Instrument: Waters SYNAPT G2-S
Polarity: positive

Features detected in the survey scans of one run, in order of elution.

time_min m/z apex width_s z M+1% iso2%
12.36 793.520 1.6e3 45 1 55 -
12.36 174.128 1.3e3 189 - - -
12.36 125.091 8.6e2 123 - - -
12.36 151.087 4.5e2 57 - - -
12.36 112.051 4.4e2 25 - - -
12.36 637.246 4.3e2 45 - - -
12.36 414.216 3.8e2 45 - - -
12.36 143.959 3.8e2 29 - - -
12.36 681.272 3.2e2 32 - - -
12.42 813.598 7.8e2 57 - - -
12.42 786.601 6.7e2 81 - - -
12.42 777.551 6.4e2 77 - - -
12.42 132.079 5.6e2 61 - - -
12.42 399.250 4.8e2 49 - - -
12.42 801.560 4.7e2 32 - - -
12.42 660.536 3.9e2 28 - - -
12.42 649.489 3.6e2 20 - - -
12.42 325.271 3.6e2 57 - - -
12.42 131.086 3.4e2 37 - - -
12.48 681.483 6.2e3 15 - - -
12.48 722.523 3.9e3 20 - - -
12.48 643.526 9.7e2 70 - - -
12.48 229.069 3.6e2 40 - - -
12.48 138.056 3.2e2 37 - - -
12.56 763.516 4.2e3 12 - - -
12.56 733.500 1.6e3 33 - - -
12.56 722.498 1.3e3 40 - - -
12.56 642.522 1.1e3 25 - - -
12.56 400.217 9.8e2 160 - - -
12.56 382.316 6.0e2 52 - - -
12.56 393.144 5.2e2 29 - - -
12.56 220.110 4.3e2 37 - - -
12.56 271.189 2.9e2 32 - - -
12.62 708.508 1.2e4 25 - - -
12.62 689.473 2.2e3 24 1 55 -
12.62 354.285 1.6e3 168 - - -
12.62 747.553 1.2e3 32 - - -
12.62 673.500 8.0e2 29 - - -
12.62 103.076 7.3e2 164 - - -
12.62 377.171 6.4e2 40 - - -
12.62 355.190 6.2e2 29 - - -
12.62 167.118 5.1e2 111 - - -
12.70 171.149 2.7e3 210 - - -
12.70 807.535 1.2e3 24 - - -
12.70 761.564 1.1e3 54 - - -
12.70 312.166 6.4e2 53 - - -
12.70 741.506 6.1e2 40 - - -
12.70 337.104 5.4e2 82 - - -
12.76 279.093 3.9e3 205 - - -
12.76 707.485 3.7e3 17 - - -
12.76 715.490 1.9e3 20 - - -
12.76 171.100 9.8e2 181 - - -
12.76 759.569 5.8e2 45 1 61 -
12.76 147.092 5.7e2 102 - - -
12.76 747.528 4.9e2 32 - - -
12.76 421.318 4.5e2 74 - - -
12.76 449.198 4.5e2 33 - - -
12.76 523.470 4.1e2 40 - - -
12.76 353.079 3.3e2 50 - - -
12.84 677.473 6.4e3 24 1 46 13
12.84 661.498 1.9e3 40 - - -
12.84 175.133 1.2e3 160 - - -
12.84 684.575 1.1e3 37 - - -
12.84 137.108 1.1e3 168 - - -
12.84 356.191 1.1e3 151 - - -
12.84 656.545 8.1e2 77 - - -
12.84 152.119 7.7e2 151 - - -
12.84 139.098 5.6e2 99 - - -
12.84 670.559 5.1e2 57 - - -
12.84 155.154 4.7e2 49 - - -
12.84 164.143 3.3e2 37 - - -
12.90 199.181 1.4e3 198 - - -
12.90 799.618 1.0e3 28 - - -
12.90 575.191 7.5e2 45 - - -
12.90 733.529 6.5e2 37 - - -
12.90 575.502 6.3e2 62 - - -
12.96 601.517 3.0e3 24 1 25 -
12.96 703.490 2.0e3 37 1 55 -
12.96 719.530 1.4e3 32 - - -
12.96 273.167 1.3e3 181 - - -
12.96 687.520 1.2e3 37 - - -
12.96 421.149 8.9e2 41 - - -
12.96 638.567 6.7e2 37 - - -
12.96 579.433 5.9e2 28 - - -
12.96 774.609 5.3e2 37 - - -
12.96 350.268 3.9e2 15 - - -
12.96 763.524 3.7e2 25 - - -
13.04 111.092 1.1e3 29 - - -
13.04 164.118 7.9e2 147 - - -
13.04 759.225 6.7e2 15 - - -
13.04 759.545 4.9e2 25 - - -
13.04 572.290 4.5e2 20 - - -
13.09 700.575 8.8e2 25 - - -
13.09 107.061 7.2e2 25 - - -
13.09 148.112 5.7e2 41 - - -
13.09 139.087 5.4e2 140 - - -
13.17 124.087 1.0e4 168 - - -
13.17 631.468 5.4e3 32 1 46 -
13.17 636.554 4.3e3 25 1 38 -
13.17 615.496 2.4e3 29 1 43 -
13.17 125.083 2.4e3 172 - - -
13.17 735.515 1.4e3 20 - - -
13.17 664.585 1.3e3 37 - - -
13.17 109.077 1.0e3 160 - - -
13.17 619.531 1.0e3 24 - - -
13.17 191.130 8.5e2 33 - - -
13.17 138.103 8.1e2 32 - - -
13.17 257.137 8.1e2 37 - - -
13.23 691.490 8.4e3 17 1 41 -
13.23 683.499 5.5e3 17 1 38 34
13.23 675.516 3.1e3 17 1 41 28
13.23 605.453 2.0e3 17 1 61 25
13.23 290.075 1.9e3 22 - - -
13.23 347.069 1.5e3 20 - - -
13.23 215.126 1.4e3 172 - - -
13.23 351.099 1.4e3 17 - - -
13.23 164.128 1.3e3 25 - - -
13.23 177.114 9.4e2 61 - - -
13.23 150.103 9.3e2 160 - - -
13.23 698.591 9.0e2 17 - - -
13.23 363.043 8.6e2 65 - - -
13.23 249.049 8.0e2 25 - - -
13.23 670.562 7.9e2 20 - - -
13.23 733.562 7.6e2 20 - - -
13.23 762.567 7.6e2 57 - - -
13.23 355.071 7.5e2 29 - - -
13.23 292.072 7.0e2 131 - - -
13.23 337.235 6.7e2 25 - - -
13.23 135.092 6.3e2 111 - - -
13.23 722.505 6.0e2 37 - - -
13.23 190.134 5.5e2 29 - - -
13.31 122.925 6.7e3 17 - - -
13.31 705.505 6.3e3 12 1 41 19
13.31 274.873 4.5e3 12 - - -
13.31 478.834 3.9e3 12 - - -
13.31 122.097 3.3e3 214 - - -
13.31 410.847 3.2e3 12 - - -
13.31 494.809 2.2e3 12 - - -
13.31 429.239 2.0e3 12 - - -
13.31 189.114 1.9e3 17 - - -
13.31 546.822 1.9e3 12 - - -
13.31 190.912 1.9e3 17 - - -
13.31 835.566 1.8e3 20 1 55 -
13.31 148.087 1.6e3 82 - - -
13.31 387.137 1.4e3 12 - - -
13.31 162.103 1.3e3 164 - - -
13.31 787.588 1.2e3 37 - - -
13.31 403.110 1.2e3 17 - - -
13.31 743.520 1.2e3 17 1 58 -
13.31 733.541 1.2e3 37 - - -
13.31 144.084 1.2e3 17 - - -
13.31 773.604 1.1e3 32 - - -
13.31 124.923 1.0e3 12 - - -
13.31 441.298 1.0e3 20 - - -
13.31 203.129 1.0e3 32 - - -
13.31 709.497 9.6e2 29 - - -
13.31 660.506 9.6e2 29 - - -
13.31 731.522 8.5e2 20 - - -
13.31 817.667 8.0e2 37 - - -
13.31 136.088 7.6e2 54 - - -
13.31 706.529 7.6e2 58 - - -
13.31 188.119 6.6e2 69 - - -
13.31 112.896 6.5e2 29 - - -
13.31 175.098 6.2e2 49 - - -
13.31 232.811 5.8e2 17 - - -
13.31 445.168 5.4e2 61 - - -
13.31 398.242 5.2e2 25 - - -
13.38 818.770 1.9e3 26 - - -
13.38 809.575 9.4e2 21 - - -
13.44 575.194 1.1e4 21 - - -
13.52 755.120 8.8e3 13 - - -
13.52 755.871 5.9e3 13 - - -
13.52 307.074 4.6e3 13 - - -
13.52 184.885 3.0e3 17 - - -
13.52 130.958 2.5e3 13 - - -
13.52 109.970 2.2e3 22 - - -
13.52 112.968 1.6e3 22 - - -
13.52 784.597 1.6e3 22 - - -
13.52 133.064 1.3e3 24 - - -
13.58 111.969 1.2e3 61 - - -
13.58 776.560 5.4e2 49 - - -
13.66 131.930 5.0e3 17 - - -
13.66 133.929 4.2e3 17 - - -
13.66 241.884 1.8e3 17 - - -
13.66 177.949 1.0e3 37 - - -
13.66 249.872 8.8e2 33 - - -
13.66 138.964 8.0e2 28 - - -
13.72 139.964 7.6e2 15 - - -
13.80 263.887 7.8e2 20 - - -
13.86 230.891 6.7e2 36 - - -
13.92 192.923 1.1e3 25 - - -
13.92 102.013 8.5e2 40 - - -
13.92 246.862 6.8e2 40 - - -
13.92 259.888 2.8e2 40 - - -
13.92 234.944 2.8e2 40 - - -
13.92 282.224 2.1e2 15 - - -
14.00 258.886 7.9e2 53 - - -
14.00 186.956 4.2e2 35 - - -
14.00 269.875 3.7e2 59 - - -
14.00 242.892 3.4e2 48 - - -
14.00 115.939 2.7e2 33 - - -
14.00 196.410 2.5e2 28 - - -
14.00 368.830 2.3e2 41 - - -
14.05 138.990 1.4e3 44 - - -
14.05 135.993 1.2e3 48 - - -
14.05 101.941 9.9e2 63 - - -
14.05 201.887 8.8e2 31 - - -
14.05 217.860 6.9e2 43 - - -
14.05 411.757 6.1e2 41 - - -
14.05 219.936 4.5e2 28 - - -
14.05 361.821 3.9e2 51 - - -
14.05 238.940 3.5e2 25 - - -
14.05 755.866 3.2e2 28 - - -
14.05 227.938 2.9e2 21 - - -
14.05 408.788 2.3e2 56 - - -
14.05 135.946 1.7e2 23 - - -
14.13 130.967 3.4e3 51 1 9 -
14.13 275.889 1.4e3 63 - - -
14.13 234.862 1.2e3 36 - - -
14.13 322.870 4.9e2 40 - - -
14.13 276.885 4.6e2 25 - - -
14.13 387.823 3.9e2 28 - - -
14.13 305.866 2.5e2 48 - - -
14.13 280.866 2.1e2 36 - - -
14.13 194.950 1.9e2 36 - - -
14.19 307.860 1.1e3 68 - - -
14.19 357.842 4.6e2 59 - - -
14.19 367.827 4.5e2 48 - - -
14.19 396.789 2.3e2 28 - - -
14.27 172.863 5.1e2 44 - - -
14.27 191.930 4.7e2 43 - - -
14.27 206.948 4.5e2 36 - - -
14.27 149.958 2.7e2 31 - - -
14.27 398.772 2.7e2 28 - - -
14.27 459.741 2.0e2 31 - - -
14.27 127.971 2.0e2 36 - - -
14.27 325.872 1.9e2 33 - - -
14.33 219.930 4.1e2 59 - - -
14.33 220.927 2.6e2 31 - - -
14.33 370.813 2.1e2 25 - - -
14.33 170.980 1.8e2 33 - - -
14.38 335.862 2.7e2 33 - - -
14.38 299.923 2.5e2 48 - - -
14.46 238.936 4.8e2 20 - - -
14.46 324.833 1.9e2 44 - - -
14.52 445.804 2.8e2 48 - - -
14.52 255.947 2.5e2 31 - - -
14.52 245.079 1.4e2 33 - - -
14.66 156.993 1.7e2 31 - - -
